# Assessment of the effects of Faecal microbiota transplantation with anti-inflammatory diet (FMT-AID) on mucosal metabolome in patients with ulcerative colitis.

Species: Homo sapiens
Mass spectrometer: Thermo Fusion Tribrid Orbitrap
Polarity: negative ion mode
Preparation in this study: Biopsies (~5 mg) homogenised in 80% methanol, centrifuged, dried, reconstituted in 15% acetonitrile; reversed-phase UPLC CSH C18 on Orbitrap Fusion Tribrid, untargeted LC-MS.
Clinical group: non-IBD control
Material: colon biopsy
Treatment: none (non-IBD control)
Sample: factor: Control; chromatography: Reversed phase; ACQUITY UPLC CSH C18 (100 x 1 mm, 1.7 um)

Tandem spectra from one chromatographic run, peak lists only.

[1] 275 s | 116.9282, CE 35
73.029 | 52
99.925 | 925
100.925 | 21
116.928 | 999

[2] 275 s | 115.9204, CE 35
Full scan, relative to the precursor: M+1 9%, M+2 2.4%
53.988 | 37
97.097 | 33
99.925 | 999
115.920 | 922

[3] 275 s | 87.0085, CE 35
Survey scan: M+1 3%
69.791 | 345
87.008 | 999

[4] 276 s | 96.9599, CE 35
78.958 | 999
79.957 | 157
96.959 | 420

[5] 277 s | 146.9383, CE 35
61.988 | 999
102.931 | 123
125.910 | 76

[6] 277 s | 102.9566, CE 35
57.531 | 999
66.689 | 896
67.183 | 829
78.393 | 891
81.937 | 913
83.703 | 967
97.706 | 932
99.115 | 868

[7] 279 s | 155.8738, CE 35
57.081 | 79
110.109 | 75
141.892 | 75
155.873 | 999

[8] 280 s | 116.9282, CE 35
73.029 | 43
99.925 | 999
100.925 | 15
116.928 | 967

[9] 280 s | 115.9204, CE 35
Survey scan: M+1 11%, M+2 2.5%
60.057 | 32
98.024 | 49
99.925 | 962
115.920 | 999

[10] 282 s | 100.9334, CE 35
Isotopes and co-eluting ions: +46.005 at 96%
58.304 | 843
87.687 | 999

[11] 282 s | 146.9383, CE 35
61.988 | 999
78.080 | 62
80.047 | 66
102.931 | 221
120.897 | 69
124.976 | 71
139.822 | 67

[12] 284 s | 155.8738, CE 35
70.028 | 72
75.968 | 73
80.077 | 99
122.966 | 77
147.159 | 88
155.873 | 999

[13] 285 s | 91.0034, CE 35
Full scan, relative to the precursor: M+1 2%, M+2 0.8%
50.241 | 948
51.309 | 862
55.897 | 999
55.972 | 818
56.608 | 820
62.804 | 955
77.424 | 839

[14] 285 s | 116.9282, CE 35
73.029 | 40
99.925 | 999
100.925 | 26
116.928 | 959

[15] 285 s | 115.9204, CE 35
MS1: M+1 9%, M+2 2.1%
86.018 | 29
99.925 | 999
107.005 | 31
115.920 | 850

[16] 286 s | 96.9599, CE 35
55.047 | 15
78.958 | 999
79.957 | 177
96.959 | 526

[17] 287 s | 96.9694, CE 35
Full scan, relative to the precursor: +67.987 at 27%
77.922 | 11
78.958 | 999
79.957 | 176
92.063 | 12
96.969 | 96

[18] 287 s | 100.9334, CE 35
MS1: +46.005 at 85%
75.045 | 999
87.821 | 957

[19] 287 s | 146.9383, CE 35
61.988 | 999
102.931 | 172
102.948 | 151

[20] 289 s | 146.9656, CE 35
61.988 | 999
74.993 | 68
102.931 | 198
102.948 | 96
125.942 | 57

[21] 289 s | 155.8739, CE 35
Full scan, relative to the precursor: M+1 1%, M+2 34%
77.985 | 74
90.996 | 74
155.873 | 999

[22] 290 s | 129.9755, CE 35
61.988 | 999
63.243 | 96
71.283 | 102
74.346 | 97
76.838 | 101
88.040 | 352
116.197 | 105

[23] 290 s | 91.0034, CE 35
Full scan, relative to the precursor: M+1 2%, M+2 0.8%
50.881 | 795
52.589 | 819
54.216 | 863
55.221 | 865
59.961 | 763
65.606 | 999
65.716 | 946
67.069 | 826
78.216 | 824
78.959 | 882

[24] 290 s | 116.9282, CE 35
73.029 | 35
99.925 | 999
100.925 | 24
116.928 | 899

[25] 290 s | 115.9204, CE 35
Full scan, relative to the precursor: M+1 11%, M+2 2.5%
79.992 | 27
98.024 | 40
99.925 | 999
115.920 | 858

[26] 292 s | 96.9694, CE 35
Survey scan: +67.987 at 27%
56.995 | 11
57.057 | 10
78.958 | 999
79.957 | 188
96.969 | 109

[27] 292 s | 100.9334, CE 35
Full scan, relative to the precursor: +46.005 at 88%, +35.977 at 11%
57.538 | 821
64.345 | 999
65.688 | 954

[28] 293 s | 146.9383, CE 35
61.988 | 999
62.915 | 57
68.090 | 57
82.872 | 54
89.024 | 106
102.931 | 123
102.937 | 71

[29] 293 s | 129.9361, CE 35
58.833 | 117
61.988 | 999
66.557 | 100
67.399 | 105
68.578 | 125
83.817 | 98
87.858 | 102
88.034 | 128
88.040 | 345
99.196 | 126

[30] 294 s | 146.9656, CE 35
52.042 | 58
61.988 | 999
65.890 | 53
65.943 | 53
89.024 | 73
100.933 | 79
102.931 | 131
102.948 | 84
135.924 | 55
137.068 | 57

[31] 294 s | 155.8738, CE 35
52.100 | 74
61.052 | 72
70.151 | 77
108.526 | 78
110.384 | 71
155.873 | 999

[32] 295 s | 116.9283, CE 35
73.029 | 22
99.925 | 899
100.925 | 22
116.928 | 999

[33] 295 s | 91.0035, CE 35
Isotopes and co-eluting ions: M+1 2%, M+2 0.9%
51.482 | 911
53.856 | 939
56.183 | 846
57.520 | 862
83.076 | 999
83.092 | 816

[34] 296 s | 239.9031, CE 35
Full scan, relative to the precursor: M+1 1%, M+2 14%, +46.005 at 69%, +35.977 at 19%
57.084 | 289
149.907 | 659
151.922 | 999
167.917 | 547

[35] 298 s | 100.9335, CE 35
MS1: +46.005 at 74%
50.965 | 703
52.076 | 999
86.079 | 737

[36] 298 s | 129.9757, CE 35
50.950 | 85
61.988 | 999
68.029 | 86
88.040 | 364

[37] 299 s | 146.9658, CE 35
55.990 | 66
61.988 | 999
100.925 | 98
102.931 | 210
102.937 | 68
102.948 | 124
146.965 | 85

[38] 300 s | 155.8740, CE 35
60.903 | 83
79.920 | 78
111.904 | 111
155.873 | 999

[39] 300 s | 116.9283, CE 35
73.029 | 23
99.925 | 961
100.925 | 26
116.928 | 999

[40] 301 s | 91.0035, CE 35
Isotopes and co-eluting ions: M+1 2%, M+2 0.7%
54.892 | 861
58.207 | 835
61.748 | 847
65.829 | 833
78.907 | 999

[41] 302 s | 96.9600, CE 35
63.908 | 13
78.958 | 999
79.957 | 191
96.959 | 491

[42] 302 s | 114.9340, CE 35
54.320 | 97
63.729 | 89
66.686 | 95
75.118 | 91
86.123 | 94
97.931 | 999
102.230 | 88
109.618 | 89
114.933 | 815

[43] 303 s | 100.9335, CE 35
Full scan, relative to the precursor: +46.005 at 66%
52.244 | 972
56.569 | 837
65.861 | 797
66.599 | 734
70.635 | 775
72.579 | 789
86.067 | 782
89.965 | 858
91.459 | 999

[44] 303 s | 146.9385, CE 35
61.988 | 999
102.931 | 187
111.946 | 50
125.904 | 54

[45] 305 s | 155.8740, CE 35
53.991 | 85
62.019 | 88
87.918 | 89
155.873 | 999

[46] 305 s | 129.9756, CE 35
59.023 | 83
61.988 | 999
75.098 | 71
88.040 | 284
91.049 | 71
93.014 | 78
111.061 | 95

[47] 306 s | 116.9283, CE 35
73.029 | 18
99.925 | 979
100.925 | 22
116.928 | 999

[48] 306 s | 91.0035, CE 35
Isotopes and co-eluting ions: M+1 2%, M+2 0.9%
51.114 | 999
65.496 | 936
74.202 | 899
74.712 | 985
82.209 | 881

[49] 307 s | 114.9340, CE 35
50.611 | 103
58.039 | 80
63.291 | 96
97.142 | 86
97.931 | 999
111.160 | 100
114.933 | 965

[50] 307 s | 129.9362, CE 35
50.046 | 92
61.988 | 999
88.040 | 222
114.150 | 95

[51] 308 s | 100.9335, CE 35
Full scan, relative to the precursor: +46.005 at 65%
50.277 | 802
60.177 | 707
63.117 | 857
65.799 | 811
82.306 | 825
88.665 | 765
94.784 | 777
95.069 | 999

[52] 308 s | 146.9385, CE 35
61.988 | 999
89.024 | 47
95.101 | 38
102.931 | 237
102.937 | 60
102.948 | 84

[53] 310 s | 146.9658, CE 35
54.085 | 45
61.988 | 999
75.008 | 37
87.990 | 39
89.024 | 44
102.931 | 207
102.937 | 46
146.965 | 48

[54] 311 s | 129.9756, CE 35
61.988 | 999
64.900 | 107
83.104 | 85
88.040 | 307

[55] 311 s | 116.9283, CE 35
73.029 | 13
99.925 | 999
100.925 | 26
116.928 | 936

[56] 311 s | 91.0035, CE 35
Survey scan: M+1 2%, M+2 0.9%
50.111 | 964
50.113 | 999
50.134 | 884
50.478 | 851
54.759 | 938
69.636 | 855

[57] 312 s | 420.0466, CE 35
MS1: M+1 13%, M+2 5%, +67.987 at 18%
128.035 | 23
137.999 | 184
160.006 | 127
181.988 | 144
262.079 | 111
306.075 | 37
308.067 | 181
352.057 | 999
374.242 | 23
420.043 | 187

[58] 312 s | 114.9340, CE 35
50.629 | 85
68.365 | 81
97.931 | 999
105.662 | 71
111.337 | 88
114.933 | 774

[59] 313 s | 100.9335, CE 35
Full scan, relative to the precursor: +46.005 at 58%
50.185 | 725
51.887 | 838
61.818 | 943
63.207 | 999
67.468 | 864
88.927 | 899
97.544 | 787

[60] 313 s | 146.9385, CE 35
50.038 | 28
61.988 | 999
89.024 | 38
102.931 | 94
102.948 | 46
107.979 | 29
111.925 | 32
121.104 | 31

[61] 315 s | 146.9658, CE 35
61.988 | 999
89.024 | 50
95.942 | 39
100.925 | 44
102.931 | 186
103.858 | 29
146.965 | 62

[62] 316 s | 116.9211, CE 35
73.029 | 28
99.925 | 999
100.925 | 18

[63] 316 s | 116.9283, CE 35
73.029 | 16
99.925 | 983
100.925 | 28
116.928 | 999

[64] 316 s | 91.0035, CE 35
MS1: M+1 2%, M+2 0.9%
52.011 | 967
56.533 | 987
80.994 | 942
84.297 | 999

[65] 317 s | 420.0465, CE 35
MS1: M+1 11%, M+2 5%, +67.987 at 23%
137.999 | 130
143.045 | 28
160.007 | 103
181.988 | 132
262.080 | 116
306.074 | 24
308.067 | 145
330.074 | 25
352.056 | 999
420.043 | 106

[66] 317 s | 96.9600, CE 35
78.958 | 999
79.957 | 174
90.124 | 11
96.959 | 492

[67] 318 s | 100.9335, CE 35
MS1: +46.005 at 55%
54.126 | 873
59.446 | 916
66.169 | 957
70.861 | 857
77.185 | 956
77.407 | 999
80.751 | 875
83.194 | 853
85.245 | 869

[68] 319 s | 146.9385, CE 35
61.988 | 999
80.984 | 33
89.024 | 60
100.925 | 46
100.933 | 40
102.931 | 194
102.937 | 70
102.948 | 74

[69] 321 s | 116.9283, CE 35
73.029 | 18
99.925 | 997
100.925 | 28
116.928 | 999

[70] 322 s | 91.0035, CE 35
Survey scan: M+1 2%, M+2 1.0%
55.047 | 979
61.420 | 999
72.791 | 960
88.161 | 866

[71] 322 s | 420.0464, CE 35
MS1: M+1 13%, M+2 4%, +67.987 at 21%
137.999 | 131
160.006 | 104
181.988 | 150
240.097 | 20
262.080 | 106
308.068 | 145
330.075 | 21
352.057 | 999
374.243 | 32
420.044 | 147

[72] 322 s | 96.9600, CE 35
57.999 | 11
78.958 | 999
79.957 | 188
96.959 | 496

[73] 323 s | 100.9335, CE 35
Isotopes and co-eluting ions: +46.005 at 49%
50.215 | 803
57.141 | 758
57.279 | 999
64.559 | 861
75.020 | 749
81.133 | 910

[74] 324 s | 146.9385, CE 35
53.940 | 29
61.988 | 999
89.024 | 45
95.893 | 31
100.925 | 35
100.933 | 38
102.931 | 142
102.937 | 66
112.012 | 35

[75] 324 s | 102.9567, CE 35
53.234 | 778
55.851 | 904
74.809 | 897
79.769 | 999
79.946 | 923

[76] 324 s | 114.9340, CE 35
52.046 | 76
78.058 | 70
97.931 | 999
114.933 | 976

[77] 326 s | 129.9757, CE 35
55.906 | 70
61.988 | 999
88.040 | 329
99.994 | 84

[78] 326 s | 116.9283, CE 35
73.029 | 12
99.925 | 999
100.925 | 26
116.928 | 964

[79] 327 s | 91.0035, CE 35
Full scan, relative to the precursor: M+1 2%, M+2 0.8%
50.122 | 810
51.868 | 852
52.028 | 852
62.155 | 959
68.324 | 801
71.473 | 992
76.059 | 999
86.126 | 888

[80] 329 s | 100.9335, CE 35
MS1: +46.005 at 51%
53.823 | 999
58.906 | 805
76.682 | 691
77.042 | 666
78.540 | 648
89.774 | 686

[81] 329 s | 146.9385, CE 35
61.988 | 999
63.998 | 34
89.023 | 46
100.925 | 54
100.933 | 47
102.931 | 118
102.948 | 91
117.896 | 33
138.101 | 34
141.049 | 33

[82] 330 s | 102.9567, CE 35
50.689 | 941
54.080 | 834
59.868 | 885
68.915 | 999

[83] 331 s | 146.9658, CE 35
61.988 | 999
71.932 | 34
85.967 | 28
88.889 | 31
89.024 | 46
100.925 | 39
100.933 | 39
102.931 | 99
102.948 | 37
146.965 | 43

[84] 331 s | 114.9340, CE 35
53.270 | 83
54.144 | 75
58.320 | 79
60.348 | 85
60.866 | 82
60.879 | 79
67.267 | 79
97.931 | 924
105.616 | 84
114.933 | 999

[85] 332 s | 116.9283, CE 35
73.029 | 16
99.925 | 985
100.925 | 21
116.928 | 999

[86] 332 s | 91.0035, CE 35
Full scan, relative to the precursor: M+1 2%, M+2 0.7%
68.090 | 999

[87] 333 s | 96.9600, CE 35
78.958 | 999
79.957 | 196
84.020 | 11
96.959 | 527

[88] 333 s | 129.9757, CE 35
61.988 | 999
64.971 | 57
71.937 | 58
84.052 | 53
88.040 | 246

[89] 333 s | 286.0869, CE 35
131.896 | 61
147.891 | 88
149.907 | 536
151.922 | 999
165.901 | 57
167.917 | 591
183.912 | 195
195.912 | 483
239.902 | 241
257.913 | 54

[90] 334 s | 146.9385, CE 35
61.988 | 999
65.999 | 26
100.933 | 31
102.931 | 140
102.937 | 41
102.948 | 85
109.020 | 30
118.965 | 32
124.897 | 29

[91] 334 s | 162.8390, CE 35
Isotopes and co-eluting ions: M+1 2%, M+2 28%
66.042 | 41
83.075 | 39
118.926 | 51
119.049 | 50
162.838 | 999

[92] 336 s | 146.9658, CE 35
61.988 | 999
71.059 | 23
86.910 | 25
89.024 | 34
100.925 | 27
100.932 | 31
102.931 | 125
102.937 | 31
102.948 | 55
146.965 | 36

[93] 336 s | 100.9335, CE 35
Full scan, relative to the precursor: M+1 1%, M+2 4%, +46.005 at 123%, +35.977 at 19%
60.906 | 848
66.045 | 976
69.971 | 999

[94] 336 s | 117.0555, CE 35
73.029 | 34
99.925 | 999
100.925 | 27
117.055 | 27

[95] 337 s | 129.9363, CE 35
61.988 | 999
66.029 | 67
71.957 | 70
88.040 | 156

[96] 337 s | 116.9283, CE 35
73.029 | 16
99.925 | 999
100.925 | 22
116.928 | 998

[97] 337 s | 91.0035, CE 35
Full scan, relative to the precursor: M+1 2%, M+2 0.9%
65.162 | 999
84.869 | 902

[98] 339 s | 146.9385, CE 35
52.902 | 29
61.988 | 999
62.884 | 30
89.024 | 61
100.926 | 38
102.931 | 133
102.937 | 30
102.948 | 43

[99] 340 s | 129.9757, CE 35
61.988 | 999
62.940 | 60
67.986 | 58
83.974 | 62
88.040 | 352
100.046 | 60

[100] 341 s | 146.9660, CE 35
61.988 | 999
89.024 | 52
100.925 | 45
102.931 | 126
102.937 | 32
102.948 | 67
146.965 | 68

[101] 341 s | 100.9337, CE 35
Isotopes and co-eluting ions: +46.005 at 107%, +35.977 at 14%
62.551 | 993
87.776 | 999

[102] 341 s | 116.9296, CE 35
73.029 | 24
99.925 | 944
100.926 | 27
116.928 | 999

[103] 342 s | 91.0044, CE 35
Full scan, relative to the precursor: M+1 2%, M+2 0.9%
55.871 | 771
56.622 | 999
58.432 | 802
60.106 | 759
60.675 | 932
80.016 | 775
80.384 | 763
80.934 | 871

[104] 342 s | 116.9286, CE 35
73.029 | 18
99.925 | 921
100.925 | 21
116.928 | 999

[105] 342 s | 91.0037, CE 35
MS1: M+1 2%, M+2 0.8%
50.443 | 909
52.100 | 999
53.291 | 925
54.022 | 865
71.353 | 875

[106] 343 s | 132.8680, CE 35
78.959 | 78
96.969 | 100
99.925 | 87
100.933 | 457
102.931 | 117
115.003 | 38
115.920 | 753
132.867 | 999

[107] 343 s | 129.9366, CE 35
60.918 | 82
61.988 | 999
82.895 | 122
88.040 | 354
93.892 | 88

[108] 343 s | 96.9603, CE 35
78.959 | 999
79.957 | 204
96.960 | 507

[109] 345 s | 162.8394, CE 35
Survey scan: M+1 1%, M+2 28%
91.018 | 118
130.940 | 110
133.060 | 128
134.118 | 120
148.814 | 170
162.838 | 999

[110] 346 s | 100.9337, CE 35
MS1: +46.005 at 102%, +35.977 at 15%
52.348 | 950
56.451 | 945
63.237 | 956
72.114 | 964
78.306 | 999
80.974 | 953
81.619 | 993

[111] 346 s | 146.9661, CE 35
61.988 | 999
89.024 | 68
102.931 | 142
102.948 | 108
146.965 | 87

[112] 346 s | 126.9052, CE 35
50.897 | 45
54.642 | 52
66.401 | 49
123.619 | 49
126.904 | 999

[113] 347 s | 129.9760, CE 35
60.043 | 60
61.988 | 999
65.899 | 58
88.040 | 238

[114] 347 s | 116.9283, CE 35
73.029 | 19
99.925 | 915
100.925 | 25
116.928 | 999

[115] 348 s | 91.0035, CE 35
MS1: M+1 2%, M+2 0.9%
58.187 | 887
68.809 | 999
82.381 | 875

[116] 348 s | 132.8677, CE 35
78.958 | 74
96.969 | 100
99.925 | 95
100.933 | 383
102.931 | 136
115.003 | 35
115.920 | 665
132.867 | 999

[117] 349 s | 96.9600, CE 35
78.958 | 999
79.957 | 184
96.959 | 491

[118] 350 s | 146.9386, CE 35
61.988 | 999
71.928 | 32
89.024 | 49
100.925 | 44
100.933 | 40
102.931 | 136
102.937 | 39
102.948 | 90
